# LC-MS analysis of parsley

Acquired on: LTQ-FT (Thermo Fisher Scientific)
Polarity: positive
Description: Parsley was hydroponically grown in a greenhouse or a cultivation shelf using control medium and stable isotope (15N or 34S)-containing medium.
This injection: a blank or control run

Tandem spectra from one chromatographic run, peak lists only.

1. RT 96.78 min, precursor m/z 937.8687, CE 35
- (417.143, 100)
- (431.198, 38)
- (435.080, 30)
- (527.872, 19)
- (623.101, 15)
- (669.372, 16)
- (709.734, 19)
- (803.879, 24)
- (835.440, 33)
- (920.506, 31)

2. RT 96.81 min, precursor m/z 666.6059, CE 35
- (336.244, 59)
- (375.380, 35)
- (552.521, 36)
- (567.309, 35)
- (614.414, 33)
- (620.612, 52)
- (625.291, 62)
- (643.184, 85)
- (649.002, 100)
- (649.791, 42)

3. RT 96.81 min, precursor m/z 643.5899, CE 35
- (335.390, 28)
- (336.390, 21)
- (371.182, 48)
- (372.294, 19)
- (406.159, 17)
- (579.363, 17)
- (597.549, 30)
- (615.858, 21)
- (624.781, 42)
- (625.547, 100)

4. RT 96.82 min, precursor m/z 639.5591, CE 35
- (369.343, 10)
- (371.399, 22)
- (387.216, 45)
- (389.309, 100)
- (406.860, 53)
- (535.730, 4)
- (553.322, 4)
- (563.293, 4)
- (611.678, 16)
- (621.423, 92)

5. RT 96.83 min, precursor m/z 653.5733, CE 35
- (201.059, 29)
- (327.237, 19)
- (341.372, 23)
- (355.382, 13)
- (383.346, 95)
- (384.439, 33)
- (401.237, 56)
- (613.104, 12)
- (635.865, 35)
- (636.677, 100)

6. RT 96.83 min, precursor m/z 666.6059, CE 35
- (283.327, 69)
- (358.142, 13)
- (588.206, 13)
- (601.573, 10)
- (614.605, 12)
- (623.650, 11)
- (633.468, 10)
- (649.854, 30)
- (650.631, 100)
- (651.495, 18)

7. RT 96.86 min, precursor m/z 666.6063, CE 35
- (298.288, 31)
- (465.465, 24)
- (501.443, 54)
- (508.479, 26)
- (608.179, 24)
- (610.424, 31)
- (625.371, 59)
- (635.085, 22)
- (647.558, 26)
- (648.527, 100)

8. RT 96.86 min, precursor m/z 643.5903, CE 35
- (357.277, 38)
- (487.127, 23)
- (513.137, 37)
- (525.639, 42)
- (552.218, 26)
- (583.387, 23)
- (607.094, 26)
- (618.424, 34)
- (620.514, 31)
- (625.583, 100)

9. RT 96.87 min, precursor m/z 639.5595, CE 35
- (205.106, 9)
- (303.287, 8)
- (369.338, 14)
- (371.298, 14)
- (387.293, 30)
- (389.367, 100)
- (406.321, 7)
- (406.930, 49)
- (611.647, 22)
- (621.471, 72)

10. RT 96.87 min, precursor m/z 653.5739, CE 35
- (201.042, 14)
- (355.300, 12)
- (371.241, 12)
- (383.314, 100)
- (384.407, 17)
- (389.336, 18)
- (401.141, 35)
- (515.319, 9)
- (635.528, 31)
- (636.673, 64)

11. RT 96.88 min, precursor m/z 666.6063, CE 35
- (204.897, 16)
- (283.317, 32)
- (328.849, 13)
- (450.922, 13)
- (568.373, 17)
- (625.395, 16)
- (626.314, 26)
- (627.483, 14)
- (649.471, 14)
- (650.494, 100)

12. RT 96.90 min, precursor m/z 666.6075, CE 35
- (326.407, 25)
- (514.963, 32)
- (549.534, 21)
- (601.368, 31)
- (620.288, 27)
- (643.669, 100)
- (644.449, 26)
- (648.107, 95)
- (648.889, 76)
- (657.544, 44)

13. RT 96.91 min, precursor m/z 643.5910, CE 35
- (371.956, 22)
- (446.324, 20)
- (584.603, 16)
- (607.242, 25)
- (624.551, 21)
- (625.176, 100)
- (625.833, 40)
- (626.682, 40)
- (629.763, 23)
- (631.401, 17)

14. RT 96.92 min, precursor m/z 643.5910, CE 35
- (332.114, 7)
- (341.312, 7)
- (459.230, 100)
- (509.073, 15)
- (522.713, 8)
- (546.335, 8)
- (603.012, 10)
- (608.941, 16)
- (626.719, 27)
- (627.409, 9)

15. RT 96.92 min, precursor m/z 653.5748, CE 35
- (200.998, 19)
- (333.349, 17)
- (355.339, 14)
- (369.423, 14)
- (383.256, 100)
- (384.385, 26)
- (389.466, 19)
- (401.265, 50)
- (635.678, 51)
- (636.604, 70)

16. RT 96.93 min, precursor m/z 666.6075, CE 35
- (283.335, 54)
- (311.360, 31)
- (507.081, 16)
- (555.514, 16)
- (622.405, 13)
- (625.667, 24)
- (632.241, 24)
- (644.231, 11)
- (650.444, 100)
- (651.230, 37)

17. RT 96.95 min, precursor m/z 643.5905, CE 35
- (251.725, 8)
- (312.680, 7)
- (372.052, 5)
- (434.797, 8)
- (459.287, 100)
- (478.307, 6)
- (581.647, 6)
- (626.486, 26)
- (627.255, 21)
- (635.195, 8)

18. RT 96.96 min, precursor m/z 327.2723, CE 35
- (111.004, 5)
- (128.906, 10)
- (213.039, 9)
- (214.109, 5)
- (227.154, 6)
- (249.161, 10)
- (250.255, 5)
- (282.235, 6)
- (309.327, 87)
- (310.255, 100)

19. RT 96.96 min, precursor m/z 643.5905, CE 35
- (253.183, 16)
- (460.379, 100)
- (461.211, 18)
- (555.223, 28)
- (578.783, 16)
- (587.705, 15)
- (601.400, 36)
- (610.697, 30)
- (627.400, 77)
- (628.191, 61)

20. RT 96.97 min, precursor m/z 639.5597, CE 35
- (371.346, 37)
- (387.236, 28)
- (388.320, 39)
- (389.344, 79)
- (390.441, 79)
- (407.038, 50)
- (408.076, 53)
- (611.797, 40)
- (621.764, 49)
- (622.688, 100)

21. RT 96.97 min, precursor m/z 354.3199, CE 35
- (295.187, 7)
- (313.222, 100)
- (331.141, 42)
- (336.237, 14)
- (337.370, 2)

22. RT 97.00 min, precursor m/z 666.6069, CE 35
- (389.401, 20)
- (415.353, 22)
- (417.334, 23)
- (465.399, 23)
- (605.197, 25)
- (625.442, 20)
- (626.496, 26)
- (631.290, 18)
- (648.746, 41)
- (649.739, 100)

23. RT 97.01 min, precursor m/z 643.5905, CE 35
- (371.324, 13)
- (373.206, 8)
- (415.243, 5)
- (459.323, 100)
- (484.191, 6)
- (596.997, 5)
- (603.240, 7)
- (609.237, 7)
- (626.429, 18)
- (627.448, 14)

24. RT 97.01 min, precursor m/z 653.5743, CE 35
- (201.164, 7)
- (215.221, 12)
- (219.046, 13)
- (369.249, 11)
- (383.370, 50)
- (389.300, 14)
- (400.978, 10)
- (403.304, 8)
- (617.610, 8)
- (635.607, 100)

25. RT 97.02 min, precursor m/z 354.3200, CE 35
- (129.059, 2)
- (295.239, 6)
- (313.257, 100)
- (326.355, 11)
- (331.136, 54)
- (336.328, 22)
- (337.300, 4)

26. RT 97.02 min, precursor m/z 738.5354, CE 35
- (462.784, 17)
- (479.743, 30)
- (638.247, 23)
- (677.727, 19)
- (679.249, 23)
- (680.424, 19)
- (701.777, 22)
- (707.872, 20)
- (710.718, 19)
- (720.317, 100)

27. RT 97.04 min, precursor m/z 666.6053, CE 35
- (417.357, 11)
- (429.081, 18)
- (439.471, 24)
- (495.853, 16)
- (561.188, 11)
- (619.188, 11)
- (625.428, 23)
- (626.345, 11)
- (631.165, 10)
- (649.425, 100)

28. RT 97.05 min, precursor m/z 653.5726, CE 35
- (201.109, 16)
- (219.107, 8)
- (323.330, 15)
- (355.377, 13)
- (383.392, 73)
- (389.313, 11)
- (400.882, 15)
- (403.416, 10)
- (407.233, 10)
- (635.517, 100)

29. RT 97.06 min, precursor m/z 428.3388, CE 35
- (265.326, 12)
- (379.253, 29)
- (384.307, 17)
- (386.702, 27)
- (387.685, 20)
- (392.417, 19)
- (398.462, 13)
- (409.398, 50)
- (410.301, 100)
- (411.419, 17)

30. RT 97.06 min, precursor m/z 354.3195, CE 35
- (295.172, 6)
- (313.296, 100)
- (331.053, 50)
- (336.319, 17)

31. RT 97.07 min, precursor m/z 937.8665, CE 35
- (417.255, 100)
- (431.381, 14)
- (630.596, 17)
- (685.627, 41)
- (740.315, 10)
- (799.533, 11)
- (832.736, 11)
- (919.981, 49)
- (924.667, 23)

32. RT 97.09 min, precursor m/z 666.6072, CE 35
- (383.155, 12)
- (539.284, 9)
- (569.328, 11)
- (574.911, 13)
- (591.418, 11)
- (611.431, 15)
- (631.611, 11)
- (643.099, 10)
- (649.582, 100)
- (650.477, 10)

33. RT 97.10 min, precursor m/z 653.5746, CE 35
- (201.098, 13)
- (215.140, 13)
- (333.177, 12)
- (369.306, 9)
- (371.301, 9)
- (383.331, 82)
- (401.247, 35)
- (443.681, 8)
- (635.083, 16)
- (635.725, 100)

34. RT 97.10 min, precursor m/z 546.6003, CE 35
- (296.342, 100)
- (528.540, 5)
- (529.321, 5)

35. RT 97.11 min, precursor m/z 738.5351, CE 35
- (389.337, 52)
- (431.435, 43)
- (490.035, 81)
- (495.457, 45)
- (553.010, 41)
- (570.370, 43)
- (637.617, 93)
- (671.130, 74)
- (697.158, 48)
- (719.620, 100)

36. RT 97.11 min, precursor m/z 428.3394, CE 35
- (271.205, 12)
- (323.318, 11)
- (325.384, 13)
- (379.248, 10)
- (384.213, 14)
- (387.049, 16)
- (392.310, 15)
- (396.696, 11)
- (409.653, 45)
- (410.376, 100)

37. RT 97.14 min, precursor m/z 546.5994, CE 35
- (220.072, 2)
- (296.365, 100)
- (443.085, 2)
- (479.318, 3)
- (497.154, 3)
- (505.046, 5)
- (511.395, 6)
- (518.678, 3)
- (528.541, 11)
- (529.448, 6)

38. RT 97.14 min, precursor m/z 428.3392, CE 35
- (270.012, 18)
- (369.139, 23)
- (381.231, 16)
- (383.449, 21)
- (387.041, 38)
- (392.658, 21)
- (397.005, 30)
- (401.346, 18)
- (409.491, 18)
- (410.472, 100)

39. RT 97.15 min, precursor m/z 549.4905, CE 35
- (249.062, 12)
- (293.339, 9)
- (392.161, 7)
- (443.475, 7)
- (461.495, 11)
- (488.522, 11)
- (496.159, 13)
- (508.307, 20)
- (520.248, 7)
- (531.316, 100)

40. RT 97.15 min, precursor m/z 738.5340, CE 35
- (509.292, 15)
- (530.058, 25)
- (549.623, 25)
- (626.851, 19)
- (671.118, 14)
- (696.782, 18)
- (702.425, 30)
- (711.044, 15)
- (716.226, 28)
- (720.612, 100)

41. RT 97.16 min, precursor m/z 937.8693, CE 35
- (417.293, 100)
- (431.173, 33)
- (433.292, 30)
- (434.144, 13)
- (604.613, 16)
- (685.767, 19)
- (698.789, 14)
- (711.407, 13)
- (892.342, 14)
- (920.926, 10)

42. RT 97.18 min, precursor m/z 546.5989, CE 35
- (296.362, 100)
- (511.000, 3)
- (528.426, 11)
- (529.379, 7)

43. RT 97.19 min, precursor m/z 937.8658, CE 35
- (417.228, 100)
- (432.195, 10)
- (435.470, 14)
- (436.303, 20)
- (489.251, 12)
- (685.576, 27)
- (819.156, 12)
- (863.502, 10)
- (870.502, 10)
- (920.979, 32)

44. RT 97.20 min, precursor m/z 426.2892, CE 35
- (314.736, 13)
- (355.724, 12)
- (379.805, 20)
- (381.262, 19)
- (385.142, 15)
- (395.336, 16)
- (398.056, 11)
- (402.755, 16)
- (407.739, 100)
- (408.357, 84)

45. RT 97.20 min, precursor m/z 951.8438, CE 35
- (431.127, 12)
- (617.596, 4)
- (659.930, 3)
- (683.763, 3)
- (684.743, 3)
- (685.567, 4)
- (697.567, 26)
- (917.900, 5)
- (933.972, 23)
- (935.920, 100)

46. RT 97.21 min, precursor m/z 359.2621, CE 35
- (121.003, 4)
- (209.204, 2)
- (247.258, 9)
- (251.315, 44)
- (332.215, 2)
- (340.710, 22)
- (341.404, 100)

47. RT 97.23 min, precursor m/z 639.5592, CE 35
- (205.151, 6)
- (303.173, 8)
- (371.291, 19)
- (387.272, 25)
- (389.335, 100)
- (406.974, 44)
- (597.790, 5)
- (611.450, 9)
- (621.489, 70)
- (622.499, 6)

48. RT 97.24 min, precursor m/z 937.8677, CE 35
- (359.220, 15)
- (417.142, 100)
- (418.112, 18)
- (431.248, 39)
- (608.826, 15)
- (669.244, 12)
- (677.398, 12)
- (892.486, 32)
- (920.873, 33)
- (925.921, 10)

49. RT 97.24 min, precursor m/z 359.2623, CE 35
- (223.165, 2)
- (247.201, 11)
- (251.305, 40)
- (265.297, 11)
- (315.283, 3)
- (318.051, 3)
- (323.369, 3)
- (340.669, 38)
- (341.401, 100)

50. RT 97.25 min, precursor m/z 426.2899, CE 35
- (240.098, 10)
- (250.949, 9)
- (278.254, 10)
- (346.158, 12)
- (362.242, 11)
- (380.295, 15)
- (382.091, 20)
- (385.066, 13)
- (390.280, 11)
- (408.329, 100)

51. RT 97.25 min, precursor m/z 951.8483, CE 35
- (431.078, 7)
- (433.287, 3)
- (616.292, 3)
- (697.664, 19)
- (701.390, 3)
- (870.524, 3)
- (906.536, 3)
- (933.385, 2)
- (934.208, 6)
- (935.854, 100)

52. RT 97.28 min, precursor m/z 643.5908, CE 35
- (192.964, 47)
- (252.271, 44)
- (295.316, 52)
- (375.213, 36)
- (446.125, 31)
- (522.027, 33)
- (576.521, 31)
- (611.484, 33)
- (625.467, 71)
- (626.415, 100)

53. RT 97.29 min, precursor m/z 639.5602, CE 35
- (190.968, 7)
- (369.225, 14)
- (371.358, 15)
- (387.228, 35)
- (389.331, 100)
- (405.300, 7)
- (406.887, 59)
- (603.492, 6)
- (611.599, 10)
- (621.537, 76)

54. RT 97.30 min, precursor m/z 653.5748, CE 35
- (200.989, 20)
- (215.140, 20)
- (219.175, 19)
- (333.297, 21)
- (355.376, 18)
- (383.291, 100)
- (384.294, 24)
- (401.375, 31)
- (635.666, 24)
- (636.686, 69)

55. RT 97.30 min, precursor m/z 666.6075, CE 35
- (283.350, 56)
- (407.221, 12)
- (415.803, 16)
- (469.297, 17)
- (483.351, 8)
- (543.587, 15)
- (626.701, 15)
- (634.076, 9)
- (649.282, 8)
- (650.489, 100)

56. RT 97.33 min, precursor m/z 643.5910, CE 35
- (365.706, 18)
- (391.432, 34)
- (482.462, 13)
- (499.778, 21)
- (515.465, 21)
- (587.501, 19)
- (593.069, 16)
- (597.404, 24)
- (625.405, 100)
- (634.151, 18)

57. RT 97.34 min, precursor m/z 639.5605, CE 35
- (204.941, 9)
- (369.313, 9)
- (371.267, 30)
- (387.325, 29)
- (388.429, 9)
- (389.377, 100)
- (406.908, 62)
- (611.599, 12)
- (621.456, 87)
- (622.267, 5)

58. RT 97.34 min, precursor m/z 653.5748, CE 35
- (201.122, 30)
- (215.066, 23)
- (218.992, 15)
- (355.324, 15)
- (383.289, 100)
- (384.436, 25)
- (389.312, 16)
- (401.289, 38)
- (635.532, 27)
- (636.673, 60)

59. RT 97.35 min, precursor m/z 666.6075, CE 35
- (311.382, 100)
- (354.762, 14)
- (432.261, 14)
- (540.713, 12)
- (550.504, 12)
- (601.586, 13)
- (622.222, 22)
- (638.646, 11)
- (650.421, 55)
- (651.285, 52)

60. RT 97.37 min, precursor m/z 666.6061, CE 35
- (351.348, 14)
- (501.172, 10)
- (605.414, 13)
- (608.775, 18)
- (613.175, 25)
- (617.286, 19)
- (629.548, 11)
- (631.307, 11)
- (647.853, 35)
- (648.804, 100)

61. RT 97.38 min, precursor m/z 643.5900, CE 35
- (335.298, 67)
- (371.324, 55)
- (372.135, 47)
- (453.218, 28)
- (455.379, 28)
- (594.224, 29)
- (597.382, 36)
- (625.462, 100)
- (627.476, 62)
- (634.088, 37)

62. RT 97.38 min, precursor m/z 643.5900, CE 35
- (269.184, 21)
- (283.039, 20)
- (395.224, 16)
- (459.332, 100)
- (501.409, 17)
- (585.023, 28)
- (590.531, 22)
- (598.609, 22)
- (626.242, 63)
- (627.393, 30)

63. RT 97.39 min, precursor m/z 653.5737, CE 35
- (201.039, 43)
- (215.093, 31)
- (219.121, 18)
- (355.272, 18)
- (383.362, 97)
- (384.353, 31)
- (401.161, 40)
- (407.092, 15)
- (635.630, 56)
- (636.581, 100)

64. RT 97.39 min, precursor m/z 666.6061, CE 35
- (283.302, 100)
- (484.738, 27)
- (558.330, 18)
- (587.752, 32)
- (619.160, 36)
- (626.715, 18)
- (639.844, 18)
- (644.250, 25)
- (650.513, 35)
- (651.309, 15)

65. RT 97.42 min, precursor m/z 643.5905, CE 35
- (315.068, 16)
- (444.290, 15)
- (459.415, 65)
- (577.264, 12)
- (594.850, 15)
- (603.217, 54)
- (609.508, 33)
- (617.189, 12)
- (626.632, 100)
- (627.430, 58)

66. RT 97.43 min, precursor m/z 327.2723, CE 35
- (129.014, 8)
- (142.914, 7)
- (155.078, 5)
- (213.058, 7)
- (214.096, 5)
- (227.162, 6)
- (249.257, 8)
- (250.208, 5)
- (309.252, 64)
- (310.232, 100)

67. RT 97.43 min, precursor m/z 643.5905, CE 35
- (432.776, 39)
- (460.366, 33)
- (527.272, 17)
- (573.937, 34)
- (596.221, 16)
- (603.825, 32)
- (609.221, 18)
- (610.233, 20)
- (627.506, 100)
- (628.431, 63)

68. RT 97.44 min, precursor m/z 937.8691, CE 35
- (271.223, 17)
- (417.369, 95)
- (449.261, 29)
- (707.755, 17)
- (719.381, 18)
- (741.999, 22)
- (893.794, 15)
- (910.004, 23)
- (920.181, 100)
- (921.075, 20)

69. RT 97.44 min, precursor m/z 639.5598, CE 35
- (371.410, 22)
- (387.221, 36)
- (388.455, 26)
- (389.343, 59)
- (390.365, 64)
- (407.205, 23)
- (408.104, 19)
- (611.689, 23)
- (621.511, 100)
- (622.625, 95)

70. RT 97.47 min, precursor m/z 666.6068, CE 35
- (298.358, 20)
- (336.969, 19)
- (402.390, 19)
- (415.358, 31)
- (469.311, 20)
- (625.525, 18)
- (627.335, 23)
- (648.766, 64)
- (649.686, 100)
- (650.362, 18)

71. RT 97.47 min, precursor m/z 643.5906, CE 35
- (336.317, 25)
- (459.312, 86)
- (550.965, 14)
- (564.382, 17)
- (587.753, 23)
- (595.121, 23)
- (598.064, 19)
- (609.686, 27)
- (626.624, 100)
- (627.326, 70)

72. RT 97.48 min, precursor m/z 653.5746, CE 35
- (200.990, 12)
- (215.198, 8)
- (333.293, 6)
- (355.187, 10)
- (369.348, 12)
- (383.396, 40)
- (389.341, 10)
- (401.168, 16)
- (407.029, 7)
- (635.610, 100)

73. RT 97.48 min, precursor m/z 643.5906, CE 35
- (443.264, 21)
- (573.802, 46)
- (586.244, 18)
- (598.260, 16)
- (609.603, 43)
- (617.376, 23)
- (625.379, 20)
- (627.536, 100)
- (628.398, 62)
- (636.295, 20)

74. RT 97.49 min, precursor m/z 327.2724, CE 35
- (128.975, 8)
- (143.009, 6)
- (199.159, 6)
- (213.139, 8)
- (227.054, 7)
- (249.191, 10)
- (250.240, 9)
- (282.277, 6)
- (309.235, 74)
- (310.233, 100)

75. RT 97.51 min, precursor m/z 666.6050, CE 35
- (311.286, 12)
- (387.277, 8)
- (406.977, 19)
- (415.453, 10)
- (445.220, 9)
- (537.928, 8)
- (573.738, 8)
- (623.759, 12)
- (639.970, 10)
- (649.480, 100)

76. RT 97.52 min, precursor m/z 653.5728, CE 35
- (214.988, 10)
- (219.060, 11)
- (333.396, 13)
- (383.412, 60)
- (387.177, 9)
- (389.254, 21)
- (401.185, 29)
- (403.383, 11)
- (634.964, 15)
- (635.697, 100)

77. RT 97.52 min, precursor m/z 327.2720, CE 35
- (110.998, 4)
- (129.092, 4)
- (142.928, 6)
- (213.111, 4)
- (214.209, 6)
- (249.162, 8)
- (250.219, 7)
- (292.283, 6)
- (309.245, 51)
- (310.257, 100)

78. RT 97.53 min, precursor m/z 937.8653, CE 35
- (415.376, 12)
- (417.230, 90)
- (431.137, 53)
- (582.404, 15)
- (622.468, 21)
- (873.609, 8)
- (889.043, 17)
- (901.227, 12)
- (920.022, 100)
- (920.944, 15)

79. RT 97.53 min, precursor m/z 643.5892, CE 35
- (286.878, 22)
- (337.737, 27)
- (399.412, 32)
- (459.562, 47)
- (571.649, 32)
- (592.312, 18)
- (596.853, 27)
- (599.357, 33)
- (603.875, 25)
- (627.404, 100)

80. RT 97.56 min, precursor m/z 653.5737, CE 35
- (201.127, 24)
- (229.130, 9)
- (341.252, 18)
- (369.344, 14)
- (373.264, 9)
- (383.380, 69)
- (389.356, 19)
- (599.760, 12)
- (635.099, 24)
- (635.797, 100)

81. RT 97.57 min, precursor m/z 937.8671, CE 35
- (387.233, 19)
- (417.318, 100)
- (431.136, 70)
- (435.177, 46)
- (522.165, 17)
- (685.889, 18)
- (700.905, 15)
- (809.535, 21)
- (844.775, 21)
- (919.882, 59)

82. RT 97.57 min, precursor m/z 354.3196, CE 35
- (128.985, 2)
- (295.290, 4)
- (313.292, 100)
- (331.150, 44)
- (336.241, 15)

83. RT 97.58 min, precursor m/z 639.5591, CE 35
- (369.277, 16)
- (387.285, 21)
- (389.426, 84)
- (390.405, 54)
- (407.294, 41)
- (408.112, 46)
- (611.858, 21)
- (621.506, 50)
- (622.503, 100)
- (623.161, 16)

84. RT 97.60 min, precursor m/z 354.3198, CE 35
- (295.282, 9)
- (312.706, 8)
- (313.323, 100)
- (331.042, 48)
- (336.238, 21)
- (337.209, 3)

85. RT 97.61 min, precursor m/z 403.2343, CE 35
- (151.022, 13)
- (152.130, 9)
- (153.002, 21)
- (273.144, 7)
- (329.007, 100)
- (360.994, 9)
- (361.870, 10)
- (372.251, 5)
- (384.334, 18)
- (385.298, 19)

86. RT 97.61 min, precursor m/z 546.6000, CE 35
- (296.370, 100)
- (493.202, 2)
- (497.076, 4)
- (510.909, 3)
- (528.318, 8)
- (529.431, 4)

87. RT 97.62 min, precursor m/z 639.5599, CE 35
- (369.340, 19)
- (371.413, 25)
- (387.259, 43)
- (388.283, 37)
- (389.323, 100)
- (390.284, 70)
- (406.966, 71)
- (407.929, 27)
- (621.904, 69)
- (622.732, 36)

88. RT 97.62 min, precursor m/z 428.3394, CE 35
- (268.940, 13)
- (354.806, 18)
- (370.291, 15)
- (386.151, 22)
- (387.116, 24)
- (397.345, 12)
- (399.345, 16)
- (404.816, 11)
- (409.289, 25)
- (410.314, 100)

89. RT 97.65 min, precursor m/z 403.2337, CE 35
- (133.038, 6)
- (134.943, 10)
- (151.031, 6)
- (152.870, 24)
- (311.835, 6)
- (329.033, 100)
- (360.369, 6)
- (361.430, 11)
- (382.358, 9)
- (385.350, 31)

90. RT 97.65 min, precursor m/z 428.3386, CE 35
- (334.378, 9)
- (341.218, 11)
- (368.319, 17)
- (373.420, 10)
- (384.374, 9)
- (386.771, 28)
- (393.323, 8)
- (396.417, 29)
- (410.460, 100)
- (411.209, 8)

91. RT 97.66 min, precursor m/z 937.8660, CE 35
- (417.156, 100)
- (418.067, 45)
- (431.129, 22)
- (436.506, 12)
- (622.525, 10)
- (685.381, 35)
- (747.570, 19)
- (789.034, 16)
- (894.059, 14)
- (921.027, 17)

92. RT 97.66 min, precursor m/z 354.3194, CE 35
- (295.227, 6)
- (313.282, 100)
- (319.232, 2)
- (326.371, 7)
- (331.082, 42)
- (336.290, 17)

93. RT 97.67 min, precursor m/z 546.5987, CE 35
- (296.365, 100)
- (488.822, 2)
- (497.549, 2)
- (504.917, 3)
- (511.374, 3)
- (528.460, 9)
- (529.368, 7)

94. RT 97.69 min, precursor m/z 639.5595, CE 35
- (218.971, 6)
- (369.324, 16)
- (371.176, 17)
- (387.175, 40)
- (389.330, 100)
- (406.854, 67)
- (437.402, 5)
- (603.544, 9)
- (611.443, 18)
- (621.448, 81)

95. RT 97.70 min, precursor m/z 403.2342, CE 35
- (150.988, 15)
- (152.958, 19)
- (255.276, 3)
- (269.130, 11)
- (272.819, 15)
- (328.937, 100)
- (340.355, 7)
- (361.136, 20)
- (384.424, 11)
- (385.384, 33)

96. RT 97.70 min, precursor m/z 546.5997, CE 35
- (230.885, 9)
- (298.899, 10)
- (429.050, 10)
- (487.833, 15)
- (497.394, 16)
- (511.486, 10)
- (517.308, 14)
- (518.186, 19)
- (528.366, 100)
- (529.260, 94)

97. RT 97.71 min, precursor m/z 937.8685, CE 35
- (417.275, 100)
- (431.167, 70)
- (555.667, 8)
- (683.810, 23)
- (685.595, 19)
- (686.809, 14)
- (725.137, 16)
- (835.843, 10)
- (911.870, 14)
- (920.529, 58)

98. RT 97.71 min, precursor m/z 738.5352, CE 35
- (545.500, 44)
- (625.706, 36)
- (647.421, 30)
- (682.256, 28)
- (693.176, 25)
- (693.940, 30)
- (702.876, 42)
- (711.338, 30)
- (719.563, 100)
- (720.546, 68)

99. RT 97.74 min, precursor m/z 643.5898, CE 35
- (335.417, 51)
- (356.301, 16)
- (372.267, 19)
- (391.439, 35)
- (597.504, 17)
- (601.052, 17)
- (607.724, 17)
- (614.123, 26)
- (625.378, 100)
- (626.329, 32)

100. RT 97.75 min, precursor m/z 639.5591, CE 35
- (205.098, 16)
- (218.983, 9)
- (345.006, 5)
- (371.361, 17)
- (387.248, 27)
- (389.367, 100)
- (407.287, 16)
- (563.333, 6)
- (611.658, 12)
- (621.555, 71)
